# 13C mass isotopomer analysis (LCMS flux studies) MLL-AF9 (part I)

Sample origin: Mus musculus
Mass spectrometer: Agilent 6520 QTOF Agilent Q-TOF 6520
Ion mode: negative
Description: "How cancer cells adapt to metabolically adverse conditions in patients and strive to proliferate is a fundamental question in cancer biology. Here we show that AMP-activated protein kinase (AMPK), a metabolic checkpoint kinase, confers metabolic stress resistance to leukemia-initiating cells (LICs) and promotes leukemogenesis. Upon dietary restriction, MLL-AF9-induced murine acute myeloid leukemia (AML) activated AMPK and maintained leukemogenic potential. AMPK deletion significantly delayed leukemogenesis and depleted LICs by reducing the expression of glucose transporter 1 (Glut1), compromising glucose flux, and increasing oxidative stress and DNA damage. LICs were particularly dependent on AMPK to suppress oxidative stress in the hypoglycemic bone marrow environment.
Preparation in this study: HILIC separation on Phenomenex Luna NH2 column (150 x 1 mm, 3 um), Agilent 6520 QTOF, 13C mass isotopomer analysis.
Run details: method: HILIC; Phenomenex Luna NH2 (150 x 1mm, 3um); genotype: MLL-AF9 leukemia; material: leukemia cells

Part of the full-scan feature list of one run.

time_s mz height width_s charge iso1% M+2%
1645 819.307 4.6e3 11 - - -
1646 441.131 2.1e6 18 1 31 43
1646 405.155 5.9e5 12 1 31 11
1646 465.174 2.7e5 12 1 32 13
1646 593.127 4.7e4 15 1 45 58
1646 599.230 2.2e4 9 1 47 -
1646 539.140 1.1e4 14 1 43 32
1646 311.113 5.9e3 12 1 25 -
1646 597.117 5.6e3 15 1 34 -
1648 943.530 5.4e3 45 1 49 -
1655 479.103 6.5e3 13 1 37 -
1656 653.094 4.6e4 16 1 51 65
1656 455.058 1.6e4 9 1 38 53
1657 399.051 6.4e3 190 - - -
1657 645.449 4.6e3 60 - - -
1658 786.528 9.2e4 39 1 46 14
1661 469.111 1.5e4 13 1 44 58
1662 433.136 6.9e3 14 1 47 26
1664 667.146 1.8e4 13 1 52 61
1664 613.159 4.6e3 14 1 60 37
1669 515.150 1.9e5 15 1 37 48
1669 479.173 3.4e4 15 1 40 19
1672 716.185 3.4e4 18 1 43 15
1672 659.197 2.3e4 17 1 57 30
1672 465.130 1.6e4 39 1 41 20
1673 713.185 1.3e5 17 1 52 60
1674 714.506 4.6e3 76 1 57 -
1678 727.113 1.0e4 25 1 58 -
1681 729.112 7.6e3 24 - - -
1681 249.029 6.0e3 11 - - -
1681 741.170 5.8e3 22 1 61 70
1682 541.162 4.8e3 23 - - -
1683 777.150 1.4e4 29 1 38 -
1684 773.152 8.3e4 29 1 57 69
1684 579.122 1.3e4 16 1 39 -
1684 671.464 8.4e3 105 - - -
1684 833.119 5.7e3 23 1 67 76
1684 719.173 5.7e3 36 1 62 -
1685 543.135 6.7e3 21 1 45 -
1685 737.177 6.5e3 32 1 65 -
1687 577.123 2.8e4 25 1 39 -
1687 776.152 2.7e4 28 - - -
1687 812.543 6.6e3 69 - - -
1688 575.116 4.0e4 26 1 43 -
1691 722.512 3.5e4 102 - - -
1695 787.204 1.4e4 23 1 61 67
1696 593.162 5.4e3 17 - - -
1697 589.168 4.3e4 21 1 47 59
1697 553.192 7.6e3 20 1 47 31
1698 733.216 4.6e3 26 1 70 -
1701 723.511 2.0e4 109 - - -
1705 739.182 5.0e3 41 1 58 -
1706 635.209 5.7e5 22 1 47 53
1706 599.231 7.3e4 22 1 50 22
1710 391.288 1.6e4 72 - - -
1712 849.171 1.0e4 31 1 51 30
1713 847.171 1.2e4 34 - - -
1713 648.468 1.2e4 197 - - -
1715 672.478 4.8e3 114 - - -
1717 674.484 9.3e3 121 - - -
1717 848.173 8.2e3 35 - - -
1717 370.242 5.1e3 52 - - -
1718 392.290 4.8e3 66 - - -
1718 651.137 4.5e3 41 - - -
1719 367.243 5.2e4 57 1 26 40
1719 647.464 2.8e4 200 - - -
1719 748.527 1.0e4 111 - - -
1720 772.548 7.1e3 50 - - -
1721 673.480 2.0e4 185 - - -
1723 649.136 6.3e3 39 - - -
1723 837.548 4.8e3 85 - - -
1727 696.176 7.3e4 29 - - -
1727 744.553 6.9e3 220 - - -
1728 663.188 1.1e4 25 1 53 60
1728 749.529 5.6e3 104 - - -
1729 697.173 8.5e4 29 1 43 21
1730 695.175 1.4e5 28 - - -
1730 719.217 6.2e3 31 1 56 33
1732 445.235 6.2e3 52 - - -
1733 907.261 1.8e4 31 1 67 74
1734 443.238 1.3e4 42 - - -
1737 863.565 4.7e4 81 1 51 -
1737 444.240 4.8e3 46 - - -
1740 709.226 2.1e4 29 1 60 60
1741 865.572 8.6e3 80 - - -
1741 417.320 8.0e3 20 1 28 -
1741 768.533 5.4e3 153 - - -
1742 393.277 1.8e4 19 1 26 39
1743 838.557 6.1e3 64 - - -
1744 853.274 8.4e3 28 1 84 54
1745 675.495 1.6e4 250 - - -
1745 579.076 7.0e3 148 1 44 -
1750 1029.195 5.7e3 48 - - -
1751 1027.196 6.1e3 48 - - -
1753 969.228 1.6e4 43 - - -
1753 968.230 1.4e4 43 - - -
1753 249.030 6.9e3 86 - - -
1756 967.229 1.8e4 44 - - -
1756 889.581 7.6e3 91 - - -
1757 771.199 5.0e3 47 1 56 -
